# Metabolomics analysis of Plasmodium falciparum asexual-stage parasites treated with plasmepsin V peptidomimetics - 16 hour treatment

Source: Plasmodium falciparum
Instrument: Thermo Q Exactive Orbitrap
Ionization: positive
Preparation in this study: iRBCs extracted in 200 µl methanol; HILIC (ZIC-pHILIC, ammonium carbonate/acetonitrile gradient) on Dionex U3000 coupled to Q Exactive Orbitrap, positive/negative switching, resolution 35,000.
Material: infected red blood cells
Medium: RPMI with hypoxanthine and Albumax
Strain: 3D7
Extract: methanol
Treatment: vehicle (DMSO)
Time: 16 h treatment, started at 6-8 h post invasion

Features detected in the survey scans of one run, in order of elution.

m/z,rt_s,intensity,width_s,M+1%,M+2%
244.129,762,4.7e4,7,-,-
496.086,762,4.3e4,11,-,-
147.115,762,3.9e4,12,-,-
235.128,762,3.5e4,18,-,-
248.027,763,2.8e5,20,-,-
278.116,763,1.6e5,15,-,-
192.086,763,1.5e5,15,-,-
373.233,763,9.6e4,4,-,-
153.075,763,7.0e4,12,-,-
264.000,764,6.5e4,17,-,-
632.155,764,6.1e4,10,-,-
257.066,764,4.9e4,11,-,-
363.155,765,3.1e5,11,-,-
123.044,765,1.8e5,15,-,-
474.103,765,1.4e5,13,-,-
513.082,765,6.7e4,12,-,-
451.082,765,6.3e4,13,-,-
302.564,765,6.2e4,15,-,-
182.059,765,5.6e4,10,-,-
223.096,766,1.7e5,198,-,-
429.100,766,1.5e5,10,-,-
437.132,766,9.6e4,15,-,-
182.098,766,9.4e4,14,-,-
191.102,766,8.7e4,10,-,-
119.049,766,8.1e4,14,-,-
423.083,766,6.9e4,14,-,-
239.127,766,5.5e4,17,-,-
394.009,766,5.1e4,14,-,-
212.174,766,5.0e4,9,-,-
277.730,766,4.2e4,16,-,-
393.168,767,1.5e5,14,-,-
282.002,767,9.8e4,19,-,-
248.113,767,8.3e4,13,-,-
445.068,767,5.4e4,12,-,-
797.249,767,5.4e4,9,-,-
147.044,768,1.2e5,16,-,-
242.019,768,6.8e4,9,-,-
513.123,768,3.8e4,8,-,-
117.054,769,1.4e5,14,-,-
210.097,769,1.1e5,9,-,-
268.104,769,1.0e5,49,-,-
212.129,769,9.8e4,8,-,-
212.055,769,7.3e4,6,-,-
364.157,769,7.3e4,8,-,-
162.084,769,7.0e4,4,-,-
407.117,769,6.0e4,7,-,-
415.150,769,4.9e4,12,-,-
347.974,770,7.7e4,17,-,-
453.277,770,7.0e4,25,-,-
261.054,770,6.0e4,15,-,-
193.071,770,5.7e4,11,-,-
225.034,770,5.3e4,14,-,-
99.044,770,5.1e4,11,-,-
236.180,770,5.1e4,8,-,-
277.180,770,4.5e4,5,-,-
453.937,770,3.4e4,5,-,-
260.020,771,9.1e4,16,-,-
433.167,771,7.3e4,11,-,-
145.105,771,4.9e4,13,-,-
462.850,772,3.7e4,11,-,-
212.178,773,3.6e4,10,-,-
318.129,774,9.8e4,14,-,-
596.216,776,4.2e4,16,-,-
260.149,777,1.4e5,16,-,-
227.199,777,6.2e4,24,-,-
299.712,777,3.9e4,3,-,-
445.163,777,3.7e4,19,-,-
385.128,778,4.0e5,12,19,5
175.107,778,1.8e5,13,-,-
261.108,778,7.3e4,13,-,-
130.966,778,7.1e4,7,-,-
221.113,778,6.4e4,8,-,-
178.107,778,6.2e4,13,-,-
203.103,778,5.2e4,12,-,-
156.102,778,4.5e4,13,-,-
213.177,778,3.9e4,30,-,-
348.773,778,3.4e4,6,-,-
272.233,778,3.4e4,25,-,-
497.336,779,4.3e4,25,-,-
304.248,779,3.7e4,10,-,-
196.081,781,6.9e4,13,-,-
246.108,783,4.8e4,12,-,-
99.044,784,6.5e4,13,-,-
238.092,784,6.3e4,8,-,-
246.133,784,5.3e4,12,-,-
235.688,784,3.8e4,5,-,-
227.131,784,3.4e4,7,-,-
112.050,784,3.4e4,14,-,-
176.091,785,5.9e4,14,-,-
178.071,785,5.6e4,14,-,-
682.517,785,5.3e4,12,-,-
96.957,785,4.5e4,12,-,-
356.006,785,3.7e4,16,-,-
387.248,785,3.4e4,15,-,-
366.133,786,1.3e5,67,12,-
309.129,786,7.3e4,17,-,-
340.293,786,5.9e4,7,-,-
285.241,786,4.4e4,7,-,-
292.102,787,3.2e5,13,15,-
401.175,787,1.8e5,15,-,-
